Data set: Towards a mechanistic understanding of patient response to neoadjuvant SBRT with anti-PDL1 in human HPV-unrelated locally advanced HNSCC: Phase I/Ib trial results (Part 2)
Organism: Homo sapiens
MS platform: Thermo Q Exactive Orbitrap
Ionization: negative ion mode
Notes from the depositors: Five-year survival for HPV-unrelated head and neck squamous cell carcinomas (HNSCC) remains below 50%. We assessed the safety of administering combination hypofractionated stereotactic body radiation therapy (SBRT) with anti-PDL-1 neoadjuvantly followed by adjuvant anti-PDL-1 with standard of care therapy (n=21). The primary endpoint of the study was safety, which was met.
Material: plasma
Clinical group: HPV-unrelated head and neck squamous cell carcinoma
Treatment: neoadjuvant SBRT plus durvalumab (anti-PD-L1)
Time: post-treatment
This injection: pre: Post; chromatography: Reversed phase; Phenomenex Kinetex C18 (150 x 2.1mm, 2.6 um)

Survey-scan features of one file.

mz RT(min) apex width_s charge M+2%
201.113 3.78 8.9e4 3 - -
252.100 3.78 8.8e4 2 - -
201.088 3.78 8.8e4 2 - -
185.082 3.78 8.6e4 3 - -
99.924 3.78 8.5e4 3 - -
133.039 3.78 8.5e4 3 - -
215.105 3.78 8.3e4 2 - -
288.778 3.78 7.8e4 2 - -
295.807 3.78 7.7e4 3 - -
237.089 3.78 7.6e4 2 - -
202.073 3.78 7.5e4 2 - -
160.062 3.78 7.5e4 2 - -
131.070 3.78 7.5e4 3 - -
240.100 3.78 7.3e4 1 - -
227.105 3.78 7.2e4 2 - -
189.077 3.78 7.1e4 3 - -
239.105 3.78 7.1e4 1 - -
212.094 3.78 7.0e4 3 - -
231.123 3.78 6.8e4 6 - -
80.024 3.78 6.5e4 2 - -
215.128 3.78 6.2e4 3 - -
156.056 3.78 6.1e4 3 - -
149.046 3.78 5.9e4 3 - -
132.899 3.78 5.9e4 3 - -
266.116 3.78 5.7e4 2 - -
190.073 3.78 5.7e4 2 - -
184.062 3.78 5.7e4 2 - -
199.073 3.78 5.6e4 2 - -
204.088 3.78 5.5e4 2 - -
554.347 3.78 5.5e4 4 - -
203.092 3.78 5.5e4 4 - -
135.970 3.78 5.3e4 2 - -
216.088 3.78 4.8e4 2 - -
243.100 3.78 4.8e4 3 - -
187.073 3.78 4.8e4 2 - -
248.973 3.78 4.7e4 2 - -
214.109 3.78 4.7e4 2 - -
161.046 3.78 4.6e4 3 - -
229.084 3.78 4.5e4 3 - -
232.924 3.78 4.5e4 2 - -
191.093 3.78 4.5e4 3 - -
175.098 3.78 4.2e4 2 - -
227.201 3.78 4.1e4 12 - -
176.093 3.78 3.8e4 3 - -
205.072 3.78 3.7e4 3 - -
93.044 3.78 3.7e4 6 - -
174.066 3.78 3.5e4 4 - -
299.803 3.78 3.5e4 3 - -
192.077 3.78 3.2e4 4 - -
122.071 3.78 3.1e4 5 - -
151.061 3.78 2.9e4 3 - -
189.112 3.78 2.9e4 4 - -
219.088 3.78 2.8e4 4 - -
215.092 3.78 2.8e4 4 - -
193.072 3.78 2.7e4 3 - -
218.104 3.78 2.7e4 2 - -
221.081 3.78 2.5e4 3 - -
198.839 3.78 2.4e4 2 - -
176.082 3.78 2.3e4 2 - -
105.044 3.78 2.1e5 28 - -
159.066 3.78 2.1e5 3 - -
150.066 3.78 1.7e5 3 - -
135.894 3.78 1.3e5 3 - -
241.144 3.78 1.2e5 2 - -
200.892 3.78 1.2e5 1 - -
138.066 3.78 1.2e5 3 - -
211.921 3.78 1.0e5 3 - -
174.953 3.78 1.0e5 3 - -
177.077 3.78 9.2e4 3 - -
165.077 3.78 8.9e4 2 - -
119.060 3.78 8.1e4 23 - -
281.249 3.78 7.3e4 8 - -
240.160 3.78 6.9e4 2 - -
183.067 3.78 6.0e4 3 - -
229.144 3.78 5.8e4 2 - -
158.071 3.78 5.7e4 3 - -
315.181 3.78 5.6e4 2 - -
94.040 3.78 5.3e4 3 - -
145.086 3.78 5.0e4 3 - -
137.891 3.78 4.7e4 3 - -
178.061 3.78 4.7e4 3 - -
142.980 3.78 3.9e4 2 - -
253.217 3.78 3.6e4 9 - -
407.135 3.78 3.2e4 4 - -
259.155 3.78 3.0e4 4 - -
88.039 3.78 3.0e4 4 - -
166.061 3.78 2.9e4 4 - -
199.097 3.78 2.8e4 3 - -
180.077 3.78 2.5e4 4 - -
227.128 3.78 2.3e4 2 - -
152.082 3.78 2.3e4 3 - -
273.171 3.78 2.1e4 5 - -
242.176 3.79 2.1e5 2 - -
243.160 3.79 1.3e5 2 - -
171.102 3.79 1.3e5 4 - -
176.948 3.79 1.2e5 5 - -
81.044 3.79 9.3e4 3 - -
185.117 3.79 4.8e4 3 - -
269.176 3.79 4.4e4 2 - -
271.192 3.79 3.7e4 2 - -
164.082 3.79 3.3e4 4 - -
145.061 3.79 3.0e4 4 - -
270.208 3.79 2.7e4 2 - -
243.124 3.79 2.2e4 3 - -
283.191 3.80 1.3e5 2 - -
173.117 3.80 1.1e5 4 - -
285.207 3.80 4.4e4 2 - -
199.133 3.80 4.1e4 2 - -
145.031 3.80 2.5e4 6 - -
73.028 3.80 1.2e5 20 - -
282.207 3.80 1.2e5 2 - -
187.133 3.80 8.5e4 4 - -
170.073 3.80 5.7e4 2 - -
245.082 3.80 4.6e4 5 - -
306.961 3.80 4.3e4 10 - -
964.594 3.80 4.1e4 3 - -
329.288 3.80 3.6e4 2 - -
215.165 3.80 3.3e4 2 - -
213.149 3.80 3.1e4 2 - -
957.422 3.80 3.0e4 2 - -
99.007 3.80 2.9e4 18 - -
558.333 3.80 2.9e4 4 - -
116.070 3.80 2.7e4 4 - -
112.936 3.80 2.5e4 4 - -
246.939 3.80 2.5e4 12 - -
308.956 3.80 2.2e4 7 - -
232.979 3.80 2.0e4 4 - -
526.315 3.80 2.0e4 2 - -
164.071 3.80 1.6e4 2 - -
158.892 3.81 9.4e4 2 - -
347.003 3.81 6.4e4 11 - -
156.996 3.81 6.4e4 3 - -
174.991 3.81 5.0e4 3 - -
201.149 3.81 4.9e4 5 - -
130.086 3.81 4.4e4 5 - -
231.160 3.81 4.4e4 5 - -
540.331 3.81 4.2e4 5 - -
376.226 3.81 4.0e4 5 - -
98.954 3.81 3.4e4 4 - -
164.888 3.81 3.2e4 4 - -
241.074 3.81 3.0e4 14 - -
217.144 3.81 3.0e4 6 - -
229.180 3.81 2.9e4 3 - -
156.000 3.81 2.8e4 16 - -
201.904 3.81 2.8e4 16 - -
227.165 3.81 2.7e4 3 - -
160.976 3.81 2.7e4 3 - -
287.223 3.81 2.5e4 6 - -
348.997 3.81 2.3e4 5 - -
93.000 3.81 2.1e4 12 - -
313.238 3.81 2.0e4 3 - -
164.011 3.81 1.9e4 10 - -
136.990 3.81 1.9e4 5 - -
118.941 3.81 1.8e4 5 - -
401.291 3.81 1.8e4 2 - -
162.888 3.81 1.8e4 4 - -
161.889 3.81 1.8e4 4 - -
76.969 3.82 1.7e5 16 - -
299.099 3.82 1.1e5 13 - -
348.001 3.82 8.3e4 19 - -
196.885 3.82 5.0e4 4 - -
580.326 3.82 4.5e4 4 - -
285.989 3.82 4.0e4 4 - -
243.196 3.82 3.1e4 4 - -
245.175 3.82 2.8e4 5 - -
259.191 3.82 2.1e4 4 - -
273.207 3.82 2.0e4 5 - -
299.958 3.82 1.9e4 12 - -
241.181 3.82 1.6e4 3 - -
203.947 3.82 1.5e4 7 - -
236.916 3.82 5.9e4 6 - -
158.892 3.83 1.5e5 2 - -
204.903 3.83 3.4e4 23 - -
273.010 3.83 1.3e4 3 - -
215.009 3.84 1.0e5 8 1 -
307.958 3.84 4.6e4 9 - -
146.024 3.84 4.4e4 23 - -
171.019 3.84 3.1e4 12 - -
158.992 3.84 2.2e4 7 - -
346.056 3.84 2.0e4 9 - -
842.554 3.84 1.5e4 6 - -
316.890 3.84 1.4e4 12 - -
297.243 3.84 1.0e4 3 - -
584.357 3.85 1.5e5 5 1 -
240.870 3.85 8.6e4 24 - -
271.228 3.85 4.9e4 6 - -
236.870 3.85 3.5e4 19 - -
269.212 3.85 2.1e4 7 - -
437.267 3.85 2.0e4 2 - -
763.560 3.85 2.0e4 5 - -
206.905 3.85 1.8e4 5 - -
716.265 3.85 1.7e4 6 - -
240.908 3.85 1.7e4 6 - -
221.066 3.85 1.7e4 16 - -
162.019 3.85 1.6e4 14 - -
99.970 3.85 1.6e4 4 - -
352.856 3.85 1.6e4 3 - -
66.009 3.85 1.4e4 5 - -
276.874 3.85 1.8e5 6 - -
378.241 3.85 1.5e5 5 1 -
178.944 3.85 7.4e4 8 - -
238.911 3.85 6.7e4 6 - -
234.872 3.85 5.6e4 18 - -
199.896 3.85 5.6e4 4 - -
277.874 3.85 4.1e4 6 - -
274.879 3.85 4.1e4 8 - -
133.013 3.85 3.8e4 13 - -
278.870 3.85 3.8e4 5 - -
242.872 3.85 3.7e4 20 - -
818.554 3.85 3.6e4 6 1 -
241.217 3.85 2.1e4 10 - -
380.257 3.85 2.0e4 9 - -
354.852 3.85 1.6e4 6 - -
604.362 3.85 1.2e4 5 - -
359.171 3.85 1.1e4 3 - -
200.892 3.88 1.0e5 4 - -
240.076 3.88 3.3e4 11 - -
80.010 3.88 2.0e4 16 - -
590.346 3.88 1.1e4 5 - -
173.008 3.89 8.5e4 13 - -
143.914 3.89 1.8e4 8 - -
98.974 3.89 8.1e3 2 - -
116.933 3.89 1.3e5 6 - -
95.979 3.89 8.1e4 27 - -
299.044 3.89 3.0e4 11 - -
171.910 3.89 1.5e4 9 - -
98.965 3.89 1.4e4 11 - -
178.883 3.89 1.4e4 4 - -
181.013 3.89 1.2e4 7 - -
112.003 3.89 1.1e4 4 - -
293.943 3.89 1.0e4 6 - -
155.107 3.89 1.0e4 17 - -
158.035 3.89 8.1e3 3 - -
161.893 3.90 2.0e5 25 - -
78.958 3.90 1.4e5 14 - -
238.870 3.90 7.0e4 17 - -
129.018 3.90 6.7e4 14 - -
196.894 3.90 4.4e4 9 - -
161.099 3.90 4.2e4 12 - -
239.871 3.90 3.8e4 26 - -
174.946 3.90 3.7e4 30 - -
329.030 3.90 2.9e4 15 - -
201.892 3.90 1.4e4 5 - -
256.846 3.90 1.2e4 19 - -
202.949 3.90 1.2e4 6 - -
310.978 3.90 1.1e4 7 - -
149.060 3.90 1.1e4 5 - -
203.056 3.90 9.6e3 5 - -
130.997 3.90 8.5e3 5 - -
240.081 3.91 1.7e4 15 - -
338.795 3.91 1.0e4 11 - -
147.019 3.91 9.4e3 15 - -
158.892 3.92 1.9e5 21 - -
237.871 3.92 6.3e4 24 - -
147.029 3.92 5.0e4 13 - -
199.169 3.92 3.6e4 14 - -
176.935 3.92 2.2e4 11 - -
273.942 3.92 1.6e4 6 - -
112.011 3.92 1.4e4 10 - -
414.887 3.92 1.1e4 4 - -
166.890 3.92 7.6e3 5 - -
137.891 3.93 2.1e5 13 - -
193.023 3.93 1.1e5 13 - -
290.945 3.93 9.0e4 9 1 -
294.993 3.93 5.7e4 8 - -
217.853 3.93 5.0e4 12 - -
138.889 3.93 4.7e4 11 - -
202.928 3.93 1.8e4 11 - -
296.828 3.93 1.5e4 7 - -
264.952 3.93 1.0e4 9 - -
405.028 3.93 1.0e4 3 - -
222.124 3.93 9.4e3 9 - -
198.954 3.93 8.4e3 4 - -
152.034 3.93 7.3e3 2 - -
312.927 3.93 2.0e4 16 - -
292.837 3.93 1.6e4 7 - -
632.172 3.93 1.4e4 8 - -
340.796 3.93 1.3e4 14 - -
372.970 3.93 1.2e4 4 - -
337.796 3.93 9.1e3 5 - -
295.831 3.94 4.1e4 7 - -
200.949 3.94 3.0e4 9 - -
140.964 3.94 2.1e4 9 - -
171.047 3.94 2.0e4 16 - -
293.997 3.94 1.4e4 8 - -
227.041 3.94 1.1e4 8 - -
184.954 3.95 1.2e5 9 - -
66.010 3.95 1.7e4 13 - -
169.051 3.95 1.7e4 20 - -
210.925 3.95 1.4e4 17 - -
103.029 3.95 1.2e4 22 - -
111.044 3.95 7.0e3 5 - -
185.954 3.96 1.2e4 8 - -
294.831 3.97 1.3e5 7 - -
214.859 3.97 2.3e4 11 - -
164.894 3.98 2.0e5 25 - -
244.939 3.98 6.0e4 9 - -
346.993 3.98 4.4e4 17 - -
96.976 3.98 4.1e4 28 - -
178.843 3.98 2.0e4 8 - -
180.841 3.98 1.8e4 8 - -
146.054 3.98 1.8e4 17 - -
234.819 3.98 1.5e4 7 - -
218.852 3.98 1.5e4 8 - -
152.082 3.98 1.3e4 22 - -
176.082 3.98 1.2e4 19 - -
138.895 3.98 1.1e4 10 - -
158.949 3.98 1.1e4 14 - -
110.969 3.98 1.0e4 4 - -
123.066 3.98 8.9e3 15 - -
184.985 3.98 8.8e3 7 - -
352.856 3.98 7.7e3 6 - -
197.082 3.98 7.7e3 4 - -
116.042 3.98 7.6e3 4 - -
440.859 3.98 7.4e3 4 - -
161.912 3.99 1.6e4 10 - -
216.088 3.99 1.6e4 17 - -
131.043 3.99 1.4e4 23 - -
110.071 3.99 1.3e4 21 - -
162.077 3.99 1.1e4 16 - -
134.054 3.99 1.0e4 2 - -
112.003 3.99 8.1e3 6 - -
216.013 3.99 7.0e3 2 - -
219.175 3.99 7.0e3 4 - -
207.105 3.99 2.0e4 19 - -
334.797 4.00 7.0e3 3 - -
505.988 4.01 2.1e4 27 - -
154.927 4.01 1.3e4 19 - -
434.724 4.02 1.9e4 17 - -
108.038 4.02 1.2e4 9 - -
204.088 4.02 1.0e4 16 - -
94.971 4.02 7.8e3 9 - -
83.032 4.03 3.7e4 23 - -
426.022 4.03 2.8e4 29 - -
119.043 4.03 1.4e4 20 - -
131.060 4.03 1.0e4 13 - -
158.054 4.03 9.0e3 8 - -
196.062 4.03 8.9e3 13 - -
169.122 4.03 8.3e3 10 - -
155.946 4.03 6.9e3 3 - -
219.088 4.04 1.1e4 21 - -
190.888 4.04 9.7e3 16 - -
176.894 4.04 9.5e3 10 - -
337.796 4.04 8.7e3 3 - -
87.027 4.04 8.2e3 4 - -
174.886 4.05 1.4e4 17 - -
164.977 4.05 1.1e4 10 - -
149.071 4.05 8.0e3 4 - -
188.887 4.05 8.0e3 4 - -
195.905 4.06 1.6e5 14 - -
115.989 4.06 1.7e4 23 - -
171.076 4.06 1.1e4 22 - -
151.069 4.06 9.8e3 14 - -
311.013 4.06 7.5e3 2 - -
191.093 4.06 1.6e4 14 - -
222.936 4.06 1.3e4 9 - -
243.099 4.06 7.1e3 5 - -
126.066 4.06 7.0e3 3 - -
214.073 4.07 1.3e4 22 - -
178.979 4.07 7.3e3 5 - -
140.985 4.08 1.7e5 31 - -
99.005 4.08 1.6e5 12 - -
213.001 4.08 1.4e5 14 - -
134.972 4.08 1.2e5 14 - -
176.983 4.08 1.0e5 13 - -
100.984 4.08 9.0e4 18 - -
272.883 4.08 8.2e4 12 - -
152.977 4.08 7.8e4 10 - -
166.993 4.08 5.8e4 9 - -
162.959 4.08 5.5e4 8 - -
192.911 4.08 5.1e4 13 - -
74.960 4.08 3.6e4 16 - -
181.008 4.08 3.6e4 7 - -
196.909 4.08 3.4e4 22 - -
138.909 4.08 3.0e4 24 - -
234.983 4.08 2.8e4 9 - -
184.949 4.08 2.5e4 10 - -
295.004 4.08 2.5e4 12 - -
248.978 4.08 2.4e4 14 - -
178.902 4.08 2.3e4 9 - -
190.073 4.08 2.0e4 16 - -
180.925 4.08 2.0e4 8 - -
188.938 4.08 2.0e4 8 - -
178.972 4.08 1.9e4 12 - -
122.966 4.08 1.9e4 8 - -
94.924 4.08 1.9e4 11 - -
198.965 4.08 1.9e4 9 - -
228.931 4.08 1.8e4 7 - -
220.913 4.08 1.8e4 12 - -
108.044 4.08 1.7e4 31 - -
259.007 4.08 1.7e4 12 - -
117.003 4.08 1.7e4 22 - -
273.883 4.08 1.7e4 9 - -
270.960 4.08 1.6e4 14 - -
142.974 4.08 1.6e4 12 - -
182.988 4.08 1.3e4 10 - -
228.088 4.08 1.3e4 17 - -
114.055 4.08 1.3e4 15 - -
128.979 4.08 1.2e4 11 - -
139.061 4.08 1.2e4 15 - -
